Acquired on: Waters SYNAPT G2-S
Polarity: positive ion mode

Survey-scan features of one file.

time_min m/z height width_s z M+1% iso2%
7.32 497.236 6.5e2 93 - - -
7.32 731.522 5.1e2 29 - - -
7.32 167.154 4.9e2 66 - - -
7.32 172.134 4.7e2 41 - - -
7.32 212.165 4.7e2 37 - - -
7.32 216.171 4.3e2 20 - - -
7.32 326.965 4.3e2 32 - - -
7.40 457.270 1.2e3 29 - - -
7.40 266.195 1.1e3 37 - - -
7.40 357.243 1.0e3 45 - - -
7.40 278.953 9.5e2 54 - - -
7.40 144.113 8.6e2 41 - - -
7.40 193.132 7.8e2 32 - - -
7.40 325.210 7.7e2 37 - - -
7.40 184.090 7.6e2 143 - - -
7.40 509.360 7.5e2 29 - - -
7.40 376.931 7.3e2 49 - - -
7.40 125.109 6.9e2 49 - - -
7.40 751.519 6.7e2 32 - - -
7.40 236.164 6.4e2 77 - - -
7.40 776.581 6.4e2 45 - - -
7.40 324.202 6.2e2 24 - - -
7.40 839.650 6.1e2 41 - - -
7.40 844.693 5.9e2 77 - - -
7.40 210.112 5.6e2 24 - - -
7.40 104.993 5.5e2 77 - - -
7.40 839.608 5.4e2 34 - - -
7.40 113.116 5.3e2 24 - - -
7.40 245.149 5.2e2 17 - - -
7.40 152.071 5.2e2 29 - - -
7.40 835.587 4.9e2 52 - - -
7.40 310.217 4.6e2 41 - - -
7.40 701.421 4.6e2 33 - - -
7.40 324.230 4.4e2 20 - - -
7.40 198.159 4.3e2 22 - - -
7.46 271.201 1.2e3 54 - - -
7.46 841.675 1.1e3 29 - - -
7.46 229.154 1.1e3 46 - - -
7.46 201.160 1.1e3 32 - - -
7.46 166.107 1.0e3 32 - - -
7.46 169.097 9.8e2 37 - - -
7.46 135.121 9.2e2 66 - - -
7.46 291.083 9.1e2 37 - - -
7.46 206.137 8.4e2 49 - - -
7.46 827.641 8.4e2 54 - - -
7.46 837.602 8.3e2 37 - - -
7.46 187.108 7.9e2 41 - - -
7.46 415.036 7.7e2 41 - - -
7.46 276.192 6.8e2 64 - - -
7.46 335.111 6.6e2 81 - - -
7.46 265.071 6.6e2 49 - - -
7.46 253.046 6.5e2 111 - - -
7.46 275.109 6.4e2 57 - - -
7.46 277.191 6.0e2 29 - - -
7.46 166.087 6.0e2 53 - - -
7.46 360.957 6.0e2 74 - - -
7.46 113.108 4.9e2 36 - - -
7.46 324.196 4.8e2 54 - - -
7.46 173.129 4.6e2 29 - - -
7.46 188.129 4.0e2 57 - - -
7.54 172.108 1.0e3 34 - - -
7.54 351.096 9.6e2 24 - - -
7.54 227.183 9.6e2 37 - - -
7.54 804.644 7.9e2 29 - - -
7.54 439.194 7.3e2 140 - - -
7.54 170.138 6.7e2 37 - - -
7.54 843.659 6.4e2 37 - - -
7.54 283.262 5.0e2 41 - - -
7.54 205.155 5.0e2 74 - - -
7.54 179.118 4.3e2 32 - - -
7.54 527.241 4.1e2 17 - - -
7.54 185.165 4.0e2 37 - - -
7.60 115.087 1.2e3 36 - - -
7.60 762.204 9.5e2 45 - - -
7.60 343.295 9.1e2 53 - - -
7.60 687.190 8.9e2 24 - - -
7.60 280.189 8.7e2 123 - - -
7.60 307.204 8.1e2 49 - - -
7.60 184.074 7.9e2 37 - - -
7.60 813.610 7.6e2 20 - - -
7.60 282.051 7.6e2 44 - - -
7.60 290.173 7.4e2 45 - - -
7.60 272.160 7.0e2 40 - - -
7.60 152.107 6.3e2 46 - - -
7.60 761.583 5.0e2 24 - - -
7.60 228.152 4.8e2 37 - - -
7.60 237.232 4.3e2 24 - - -
7.80 752.227 6.8e2 20 - - -
7.80 246.236 4.8e2 45 - - -
7.80 351.141 3.8e2 28 - - -
7.88 611.176 7.5e2 21 - - -
7.88 551.633 6.2e2 35 - - -
7.88 723.501 6.1e2 35 - - -
7.88 203.139 4.7e2 28 - - -
7.88 843.690 4.6e2 15 - - -
7.88 234.169 4.1e2 25 - - -
7.94 126.022 7.7e2 151 - - -
7.94 262.981 6.4e2 52 - - -
7.94 101.009 4.8e2 37 - - -
7.94 523.299 3.3e2 20 - - -
